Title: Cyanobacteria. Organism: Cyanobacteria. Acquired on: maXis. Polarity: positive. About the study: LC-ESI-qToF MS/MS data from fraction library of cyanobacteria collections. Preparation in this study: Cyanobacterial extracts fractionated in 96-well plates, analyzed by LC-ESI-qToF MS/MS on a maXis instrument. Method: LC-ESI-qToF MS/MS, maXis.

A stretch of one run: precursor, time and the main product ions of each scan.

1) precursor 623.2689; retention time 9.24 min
strong (>30%): 550.2574 621.4127
medium (5-30%): 141.0853 155.0275 198.1193 352.8359 407.2255 420.2356 420.8704 421.9222 433.2886 435.2088 450.2515 462.1903 464.2164 487.4446 505.1653 513.2694 521.2558 533.2401 534.2813 535.2458 536.2469 547.6631 551.2665 594.8732 604.6013 605.3013

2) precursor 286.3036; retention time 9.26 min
strong (>30%): 284.2955
medium (5-30%): 98.1023 128.9612 141.9590 146.1293 160.1516 184.8933 213.1600 217.0772 218.1458 219.8983 220.9313 220.9397 240.2270 244.2631 268.3029 284.3311

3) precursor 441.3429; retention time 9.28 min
strong (>30%): 105.0717 119.0910 125.1363 129.9845 165.0900 183.0466 208.0247 226.9496 238.7421 239.2775 255.0193 259.0843 288.9218 299.9772 301.2056 316.2408 318.0980 320.1138 321.2757 323.2370 353.8680 370.2374 374.7082 397.7108 401.2789 401.7415 406.1895 438.2400

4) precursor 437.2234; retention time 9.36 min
strong (>30%): 111.1151 170.0490 175.1527 183.0412 188.1082 193.1281 218.9250 225.9835 231.0614 305.2428 311.2070 320.8586 329.2038 371.1588 374.2596 379.2755 383.1144 395.2181 401.1830 410.7505 414.0120 431.8310 434.1335 434.2857 435.2704 435.3860 435.4199 435.4739

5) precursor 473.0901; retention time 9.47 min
strong (>30%): 172.1163 471.1056
medium (5-30%): 116.0512 128.1440 133.9855 135.0034 158.9721 173.1134 208.0732 218.0747 255.9287 263.2038 268.0269 268.0594 270.9771 286.0401 303.0975 333.9436 351.1436 353.1940 360.8766 368.1758 380.3340 411.1416 441.7756 466.2241 470.2870 470.4449

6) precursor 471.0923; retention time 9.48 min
strong (>30%): 116.0537 128.1427 172.1168 288.0336 469.2621 469.2913 469.3883
medium (5-30%): 117.0516 128.1620 144.0791 158.9658 226.9575 229.9979 268.0268 270.0232 283.1671 291.2651 315.1760 319.2131 365.9604 381.9386 395.1766 398.8223 438.2521 441.7546 450.8021 467.5210 468.4469

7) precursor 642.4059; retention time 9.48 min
strong (>30%): 133.0931 177.1134 178.1123 197.1172 207.1670 255.2955 260.8488 283.2561 301.1775 405.3390 430.9171 556.8330 639.4084 639.9305 640.0091 640.4093 640.5764 640.6400
medium (5-30%): 255.2297 284.2700 304.9678 330.2804 334.3182 505.7769 513.3918 516.4537 600.3596 631.4286

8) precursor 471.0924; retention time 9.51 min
strong (>30%): 116.0528 172.1156 286.0326 469.2907
medium (5-30%): 117.0474 128.1428 170.1035 174.1111 241.9724 264.9341 264.9633 265.9664 266.9626 268.0272 270.0266 288.0292 298.0223 319.2097 323.9169 343.3042 350.2567 378.2450 396.1773 405.8402 413.1740 468.2607 468.5399 469.3922

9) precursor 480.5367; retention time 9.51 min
strong (>30%): 138.1362 210.1194 235.1698 242.2851 243.2867 256.3037 267.1382 309.1983 341.2350 346.8607 352.8950 367.1684 382.3395 400.2228 404.6864 442.2946 444.2975 461.3639 471.9700 477.2378 478.3185

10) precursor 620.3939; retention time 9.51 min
strong (>30%): 110.1082 129.9912 144.0768 162.9437 216.9242 226.9508 238.9111 262.8779 265.9620 286.3072 289.1598 293.1636 294.2892 298.1700 306.9000 313.8914 317.2500 320.1598 417.2292 568.2989 584.4624 587.3962 603.2257 609.4071 617.5583 617.8699 617.9307 618.4295

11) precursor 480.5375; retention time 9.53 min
strong (>30%): 87.1191 123.1163 166.0886 175.1237 201.0853 210.1194 280.2579 288.9196 349.3634 371.1260 375.2166 390.2368 401.1750 417.2903 432.0542 435.3658 436.1385 441.2960 450.2279 458.8581 459.9245 461.2742 469.9229 477.3211 478.2932 478.3857 478.4242 478.7671

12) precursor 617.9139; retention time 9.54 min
strong (>30%): 158.9646 169.2014 225.1043 226.9518 260.9229 280.8979 333.2640 345.8940 381.2973 433.9301 483.3352 488.2349 506.2070 535.2836 536.7580 549.8626 578.1766 584.3278 584.8667 598.1628 603.4311 609.4066 614.3366 614.4268 615.3151 615.3990 615.4449 615.9604

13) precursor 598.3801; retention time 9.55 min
strong (>30%): 226.9559 402.8230 587.9063 595.3782 595.9175 596.4141
medium (5-30%): 133.0864 158.9596 188.1054 198.2310 232.1279 255.3021 261.1320 276.1518 291.1703 309.2090 361.0243 374.9045 380.2838 422.2363 461.2701 484.8636 529.8092 587.4008 588.4047 588.9216 589.4143 592.4186

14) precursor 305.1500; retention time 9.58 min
strong (>30%): 106.9507 132.9877 156.9860 196.9749 227.1037 240.8994 247.8839 256.9105 260.8940 272.6967 302.1318 303.1003 303.1357

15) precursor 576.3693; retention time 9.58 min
strong (>30%): 200.0988 217.0679 221.1184 264.2026 319.0641 333.2422 364.2798 421.2390 441.3242 442.8642 445.3554 446.3177 450.2787 450.8152 459.3913 465.2623 505.3254 510.8926 511.7837 534.1700 540.3513 557.4019 564.9782 565.3819 565.9016 572.4247 573.9101 574.4120

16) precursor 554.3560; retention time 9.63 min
strong (>30%): 243.1517 420.8838 551.3604 551.8791 552.3627 552.3965
medium (5-30%): 68.0788 144.0769 158.9647 177.1138 199.1259 216.9214 226.9507 255.1463 371.2259 385.3732 387.9365 402.8031 406.9397 417.2375 473.1773 519.3166 522.8055 524.3538 532.6624 543.3811 552.0724 552.8209

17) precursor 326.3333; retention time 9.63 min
strong (>30%): 125.0984 135.0011 141.9563 159.1579 243.8926 256.2630 285.2802 286.3257 309.3245 312.2189 324.2292
medium (5-30%): 155.1066 170.1529 186.2213 215.1808 230.9106 266.2575 298.0671 324.1554

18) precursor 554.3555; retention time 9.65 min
strong (>30%): 543.3743 543.8849 551.3511 551.8909 552.3466 552.3954
medium (5-30%): 98.1060 115.0770 133.0840 144.0769 210.1225 226.9577 276.1583 282.3140 298.6823 336.2498 337.2542 358.2655 364.2114 417.2411 418.2380 447.2557 469.3062 510.4203 521.3138 537.5234 551.4297 552.8300

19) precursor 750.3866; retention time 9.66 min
strong (>30%): 709.3783 710.3777 711.3764
medium (5-30%): 185.1338 226.9532 326.9075 362.9364 576.5173 618.8202 655.3151 681.7424 693.3452 696.3601 712.3851 713.3777 747.8467
weak (<5%): 137.0414 305.9246 370.3903 447.1421 545.2987 546.9870 555.2706 566.9193 572.5341 710.6432 746.4215 747.4272

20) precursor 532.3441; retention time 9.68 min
strong (>30%): 133.0855 183.2110 185.1340 199.1246 210.1168 226.9528 232.1273 276.1519 334.2715 358.7592 362.9346 393.2386 394.3682 395.2302 398.9144 406.7914 412.3132 415.8365 417.7380 461.1764 471.7912 497.8334 521.3632 521.8708 522.8601 529.3264 529.8084 530.4557

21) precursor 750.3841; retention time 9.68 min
strong (>30%): 709.3785 710.3785 711.3779
medium (5-30%): 184.8931 226.9490 280.9849 303.1222 322.8830 343.0133 387.2158 397.2427 519.2534 521.2216 523.6025 545.3038 566.9150 621.7601 631.4146 683.4345 693.3418 694.3554 695.3282 696.3548 712.3799 713.3752 746.8404 747.4012 748.4828

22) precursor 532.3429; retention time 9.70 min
strong (>30%): 358.2669 395.2267 465.2167 521.3715 521.8666 522.3677 529.3116 529.3923 529.8188 529.8761 530.3941
medium (5-30%): 177.1100 177.1285 188.1045 190.1226 199.1260 210.1124 217.0986 226.9508 232.1287 314.2480 375.7183 380.7864 381.7875 482.4130 522.8613 530.2305 530.4451

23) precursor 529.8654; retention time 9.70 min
strong (>30%): 232.1286 395.2243 465.2130 521.3719 521.8701 527.3957
medium (5-30%): 125.1319 169.1964 221.1363 226.9507 243.1380 243.9393 244.8447 254.1536 289.1026 326.0628 329.2365 336.2538 358.2920 385.1391 393.2545 396.2240 442.3202 454.2957 458.8416 518.3468 518.8771 526.2952

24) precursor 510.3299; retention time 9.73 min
strong (>30%): 320.1919 373.2113 481.2679 508.3387 508.5782
medium (5-30%): 133.0840 173.1147 210.1108 222.1553 314.7594 318.7982 351.1661 371.1835 385.2363 413.8296 417.2292 423.1527 437.2405 444.2346 446.1452 466.2199 471.0919 474.3033 486.3413 499.8578 507.2732 507.3352 507.8157

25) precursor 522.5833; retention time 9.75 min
strong (>30%): 117.0841 184.8877 186.1075 188.1083 241.1654 270.3180 272.3191 332.2225 337.8504 357.1440 395.7409 396.4182 455.2670 456.8360 468.8068 473.1907 478.1040 479.9945 485.2936 504.3004 510.2636 519.3202 519.5595 519.8342 520.3087 520.3436 520.4811 520.5628

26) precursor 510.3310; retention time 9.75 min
strong (>30%): 172.1135 175.0739 188.0973 199.0952 210.1182 254.1398 268.0273 304.9858 373.2218 384.2336 425.3628 437.2316 439.8334 445.1585 448.2712 453.7827 471.0934 472.1072 472.3685 473.1034 499.3532 499.8519 507.3231 507.4801 507.8568 508.3036 508.5782 508.7991

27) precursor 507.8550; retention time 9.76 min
strong (>30%): 133.0888 169.2016 177.1100 210.1132 220.1372 235.2190 254.1398 277.1617 280.0817 297.3463 298.1704 314.8198 336.1882 358.2733 373.2155 373.7228 379.1595 395.2343 417.2379 437.2500 438.2347 440.5182 446.3644 495.7177 505.2365 505.3333

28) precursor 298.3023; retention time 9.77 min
strong (>30%): 147.0835 153.0884 165.0160 165.0493 177.1102 184.8851 185.1559 186.1836 227.9597 240.2485 250.8921 250.9962 257.2475 258.2525 276.2614 283.1753 296.2994

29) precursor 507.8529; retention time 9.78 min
strong (>30%): 177.1087 188.1085 345.2621 373.2153 499.3535 499.8636 506.3066
medium (5-30%): 144.0756 178.1181 210.0708 226.9525 232.1329 239.9679 242.1897 254.1400 276.1523 306.9006 314.2695 319.2175 333.1904 341.3607 359.2800 379.8771 451.2429 460.9077 487.2733 496.3120 505.2280

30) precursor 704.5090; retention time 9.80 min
strong (>30%): 256.2625 272.2581 510.4875 528.4985 529.5051
medium (5-30%): 129.9891 158.9652 166.1658 226.9542 227.1339 227.9551 228.9552 238.2523 253.1698 257.2682 258.2810 266.2545 323.2443 362.9216 427.2405 430.9136 486.9785 511.4940 512.4875 530.4979 566.8771 570.5079 701.3766

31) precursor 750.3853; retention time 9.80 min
strong (>30%): 709.3795 710.3801 711.3798
medium (5-30%): 135.0036 149.0182 226.9480 393.3097 653.3246 684.4219 693.3508 712.3823 748.4949
weak (<5%): 129.9891 136.0601 211.0988 265.9688 302.2047 367.8022 487.2596 498.8908 545.3179 618.3605 638.8829 679.3030 687.5043 713.3911 747.5809 748.8578

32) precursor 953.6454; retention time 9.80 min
strong (>30%): 117.0884 153.9933 226.9526 327.2894 329.2365 334.2206 337.8944 376.2431 378.8999 392.1817 493.8096 503.2296 522.5843 552.2131 570.2112 586.2977 590.2800 634.8690 645.2339 645.5200 660.5892 673.2919 677.2564 706.1045 748.4887 749.5061 903.6512 950.6311

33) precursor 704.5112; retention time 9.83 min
strong (>30%): 510.4875 528.4978 529.5044
medium (5-30%): 156.1395 226.9521 238.2541 239.2575 256.2637 272.2609 430.9196 492.4771 511.4918 530.5084
weak (<5%): 115.8876 154.1341 158.9641 163.1218 221.2250 274.2640 364.0180 380.7149 471.4993 494.6722 512.4949 528.6558 686.5162 687.5208 702.4916

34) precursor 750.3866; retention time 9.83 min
strong (>30%): 709.3801 710.3840 711.3804
medium (5-30%): 226.9526 626.5131 693.3511 712.3824 713.3898 730.4873 746.8405 747.5245 748.4932
weak (<5%): 118.9846 158.9610 160.9835 218.9281 262.9104 373.6803 480.5612 481.8972 536.5325 575.1948 583.2847 597.2631 657.9216 695.3452 714.8624 746.4275

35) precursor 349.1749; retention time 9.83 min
strong (>30%): 95.0841 193.1504 237.9617 260.9521 288.9368 295.2017 325.6532 331.2617 347.1306 347.1662

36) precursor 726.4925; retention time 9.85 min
strong (>30%): 550.4821
medium (5-30%): 135.0034 158.9635 226.8938 226.9509 252.8802 265.9610 315.2362 337.1152 348.2037 352.9323 362.9211 364.9447 398.8225 456.8174 537.1776 551.4825 552.4880 592.4916 592.8161 625.5615 661.4904 681.4410 685.5461 688.1697 689.8779 694.4647 722.5022

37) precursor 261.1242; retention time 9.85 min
strong (>30%): 134.9733 173.0675 180.9469 219.0987 234.1333 243.0571 259.0848 259.1177

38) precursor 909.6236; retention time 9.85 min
strong (>30%): 158.9680 177.1018 206.1029 226.9527 269.8677 273.9567 430.9152 465.2278 480.5565 498.8930 522.6187 531.7990 634.8832 702.8663 737.4390 906.9855
medium (5-30%): 253.2899 339.1830 343.0240 344.9803 364.9257 439.3112 524.8322 565.8629 706.8654 707.8181 720.7697 905.7042

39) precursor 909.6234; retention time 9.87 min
strong (>30%): 158.9658 226.9528 362.9250 430.9166 566.8905 770.8445 838.8455 905.5930 905.6840 907.5045
medium (5-30%): 134.0915 195.0967 220.9288 232.9805 251.1595 339.0326 369.1655 374.9582 481.5456 490.5548 498.9021 522.6017 612.7454 702.8583 706.8492 854.4321 906.2661 906.8129

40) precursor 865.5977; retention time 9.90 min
strong (>30%): 172.1151 172.9891 216.8979 226.9541 245.0688 256.9648 265.9626 270.9741 274.0261 305.8064 362.9270 430.9093 430.9464 471.1060 479.9810 480.5437 524.7823 529.2277 552.4373 578.6268 592.8306 660.8138 731.8026 797.5275 822.4571 839.5591 861.8428 862.5499

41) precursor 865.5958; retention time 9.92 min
strong (>30%): 172.1186 209.0449 226.9540 265.9655 305.1699 311.9167 320.8560 321.8538 339.2639 346.2274 375.9381 429.2296 445.9691 469.9060 494.7961 546.2615 559.2597 575.3905 605.8735 611.4758 635.2961 687.8153 696.8851 726.4557 795.5925 799.5043 818.9566 861.6736

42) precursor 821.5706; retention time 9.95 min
strong (>30%): 129.9913 200.9498 216.9301 242.9300 244.9255 265.9628 267.1252 294.9417 311.2912 336.9253 344.2267 344.8732 356.8691 404.9388 415.9741 417.9166 464.3012 524.9007 572.3580 575.8389 618.4738 625.4123 630.9340 634.8794 657.3240 690.8769 737.1312 818.6038

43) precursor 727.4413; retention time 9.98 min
strong (>30%): 139.1110 158.9671 252.8719 312.2575 314.9677 320.8653 479.2399 483.3484 554.5439 686.4385 725.5758
medium (5-30%): 144.9717 243.1161 247.0980 253.1854 255.1494 290.1014 295.1807 336.9253 388.8443 392.0907 413.0891 521.1639 525.8404 599.4923 635.5214 682.4233 725.4739

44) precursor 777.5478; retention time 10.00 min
strong (>30%): 129.9959 133.0865 135.0012 159.9625 226.9529 235.1548 252.9609 265.9688 285.3015 288.9334 290.2102 401.3308 420.8963 441.3706 452.3338 462.2882 479.2491 573.1634 625.5870 637.4952 659.5000 710.3499 743.4619 773.4917 774.3213 774.6512 775.5559 775.6454

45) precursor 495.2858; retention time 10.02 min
strong (>30%): 158.9646 226.9543 493.5557
medium (5-30%): 156.9863 220.1344 243.1724 261.1710 289.2924 294.9392 295.1918 327.0773 340.8461 358.8953 362.9262 414.2842 415.2811 453.2235 455.3041 463.2905 471.8153 475.4579 492.5532 493.3174 493.4298

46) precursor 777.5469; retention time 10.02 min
strong (>30%): 130.1617 158.9800 186.1239 226.9617 257.0991 259.0814 264.9217 288.9202 306.8866 309.1374 327.1745 336.9186 352.9032 362.9295 393.2926 413.2647 420.8926 497.3233 506.3513 508.8757 515.8492 520.3701 589.3622 650.4600 683.2151 746.8688 775.5408 775.5903

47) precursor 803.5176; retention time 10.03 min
strong (>30%): 413.2676
medium (5-30%): 226.9535 301.1454 414.2684 415.2703
weak (<5%): 158.9684 172.0039 189.0197 283.9152 301.9836 302.1427 319.1642 333.2283 364.9265 379.3187 417.2707 417.9784 419.4078 432.7917 450.7525 466.9173 498.9160 528.1897 562.2246 566.9222 604.8704 604.9243 671.1276

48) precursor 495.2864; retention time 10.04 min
strong (>30%): 226.9525 463.2724 492.5748
medium (5-30%): 125.1297 158.9632 187.0154 195.0637 217.1004 242.2872 283.1644 288.9209 293.2595 306.1513 361.8041 362.9291 397.1557 420.1905 436.2098 450.3046 463.7831 464.4777 465.7911 474.3127 492.2933 492.5470 493.3151 493.3842 493.4296

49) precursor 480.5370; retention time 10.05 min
strong (>30%): 413.2711
medium (5-30%): 155.1514 209.0376 224.0552 242.2855 256.2987 257.2969 272.9896 282.1907 316.1561 328.7349 373.7191 399.1969 411.0980 414.2711 414.3122 415.2623 431.2816 441.2906 441.8099 442.3130 462.4682 476.9343 477.7996 478.3261

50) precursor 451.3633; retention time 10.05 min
strong (>30%): 413.2673
medium (5-30%): 227.0890 279.1533 368.8030 375.3290 381.2942 387.2395 388.9803 409.9689 412.3862 414.2676 437.3952 448.2924 449.2820

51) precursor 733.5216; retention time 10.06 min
strong (>30%): 136.0067 226.9529 242.0006 243.9426 257.0990 287.2008 305.1771 361.1911 362.9217 373.1653 381.2979 394.8112 413.2623 466.2293 498.8866 522.6059 582.0121 595.8393 602.3912 662.4373 666.4798 667.4203 677.3647 691.4848 717.6539 718.8006 730.4581 731.4291
